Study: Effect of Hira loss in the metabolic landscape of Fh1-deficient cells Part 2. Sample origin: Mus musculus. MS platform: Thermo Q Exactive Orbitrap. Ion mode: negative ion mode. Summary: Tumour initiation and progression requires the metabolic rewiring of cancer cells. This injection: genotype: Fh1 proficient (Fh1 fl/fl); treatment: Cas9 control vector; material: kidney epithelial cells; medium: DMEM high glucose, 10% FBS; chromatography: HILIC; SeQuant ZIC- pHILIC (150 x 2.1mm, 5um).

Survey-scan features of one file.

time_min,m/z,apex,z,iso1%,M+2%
8.28,220.083,1.1e5,-,-,-
8.28,219.028,9.9e4,-,-,-
8.28,144.030,8.7e4,-,-,-
8.31,162.041,3.7e5,-,-,-
8.31,105.019,3.6e5,-,-,-
8.31,259.130,2.3e5,-,-,-
8.31,139.985,2.2e5,-,-,-
8.31,362.103,1.4e5,-,-,-
8.31,96.960,1.1e5,-,-,-
8.31,202.084,1.0e5,-,-,-
8.31,132.030,8.9e4,-,-,-
8.33,87.009,6.8e5,-,-,-
8.33,285.046,6.1e5,-,-,-
8.33,219.034,3.3e5,-,-,-
8.33,175.072,3.1e5,-,-,-
8.33,290.089,3.1e5,-,-,-
8.33,207.068,2.9e5,-,-,-
8.33,142.051,2.4e5,-,-,-
8.33,232.094,2.2e5,-,-,-
8.33,219.080,2.0e5,-,-,-
8.33,98.974,1.8e5,-,-,-
8.33,284.049,1.7e5,-,-,-
8.33,241.094,1.6e5,-,-,-
8.33,219.064,1.5e5,-,-,-
8.33,219.014,1.4e5,-,-,-
8.33,252.066,1.3e5,-,-,-
8.33,181.096,1.2e5,-,-,-
8.33,219.011,1.2e5,-,-,-
8.33,206.072,1.0e5,-,-,-
8.33,218.104,9.2e4,-,-,-
8.35,88.004,5.1e5,-,-,-
8.35,304.016,4.6e5,-,-,-
8.35,163.061,3.9e5,-,-,-
8.35,116.035,3.9e5,-,-,-
8.35,178.051,3.4e5,-,-,-
8.35,195.811,3.4e5,-,-,-
8.35,170.833,3.3e5,-,-,-
8.35,279.049,3.3e5,-,-,-
8.35,197.808,3.2e5,-,-,-
8.35,112.986,3.0e5,-,-,-
8.35,284.268,2.3e5,-,-,-
8.35,168.836,1.8e5,-,-,-
8.35,172.830,1.7e5,-,-,-
8.35,515.104,1.4e5,-,-,-
8.35,150.887,1.2e5,-,-,-
8.35,219.076,1.0e5,-,-,-
8.35,153.092,9.0e4,-,-,-
8.37,98.025,7.6e5,-,-,-
8.37,73.030,7.3e5,-,-,-
8.37,85.030,5.0e5,-,-,-
8.37,132.868,4.6e5,-,-,-
8.37,440.165,4.3e5,1,35,28
8.37,306.013,3.7e5,-,-,-
8.37,404.189,3.6e5,1,38,-
8.37,457.146,2.1e5,-,-,-
8.37,361.975,1.7e5,-,-,-
8.37,117.056,1.4e5,-,-,-
8.37,152.884,1.3e5,-,-,-
8.37,132.900,1.3e5,-,-,-
8.37,517.101,1.2e5,-,-,-
8.37,187.061,9.5e4,-,-,-
8.37,148.044,9.4e4,-,-,-
8.37,366.016,9.2e4,-,-,-
8.37,152.872,8.6e4,-,-,-
8.39,157.087,3.3e5,-,-,-
8.39,126.031,2.5e5,-,-,-
8.39,248.973,2.3e5,-,-,-
8.39,363.972,1.9e5,-,-,-
8.39,136.863,1.4e5,-,-,-
8.39,154.928,1.4e5,-,-,-
8.39,217.021,1.4e5,-,-,-
8.39,265.033,1.0e5,-,-,-
8.39,241.218,1.0e5,-,-,-
8.41,181.029,7.6e5,-,-,-
8.41,317.109,2.0e5,-,-,-
8.41,154.037,1.5e5,-,-,-
8.41,295.026,1.1e5,-,-,-
8.41,459.142,1.0e5,-,-,-
8.41,150.889,9.1e4,-,-,-
8.41,238.988,8.4e4,-,-,-
8.43,136.892,7.1e5,-,-,-
8.43,260.998,7.0e5,1,8,102
8.43,115.040,6.4e5,-,-,-
8.43,247.040,3.3e5,-,-,-
8.43,116.080,2.9e5,-,-,-
8.43,135.895,2.6e5,-,-,-
8.43,75.009,2.6e5,-,-,-
8.43,217.031,2.4e5,-,-,-
8.43,205.072,2.0e5,-,-,-
8.43,422.090,1.4e5,-,-,-
8.43,135.971,1.2e5,-,-,-
8.43,137.892,1.1e5,-,-,-
8.43,268.960,1.1e5,-,-,-
8.43,71.014,8.7e4,-,-,-
8.45,114.056,6.0e5,1,6,-
8.45,169.834,4.3e5,-,-,-
8.45,167.837,4.2e5,-,-,-
8.45,393.081,3.0e5,-,-,-
8.45,325.095,2.6e5,-,-,-
8.45,249.150,2.5e5,-,-,-
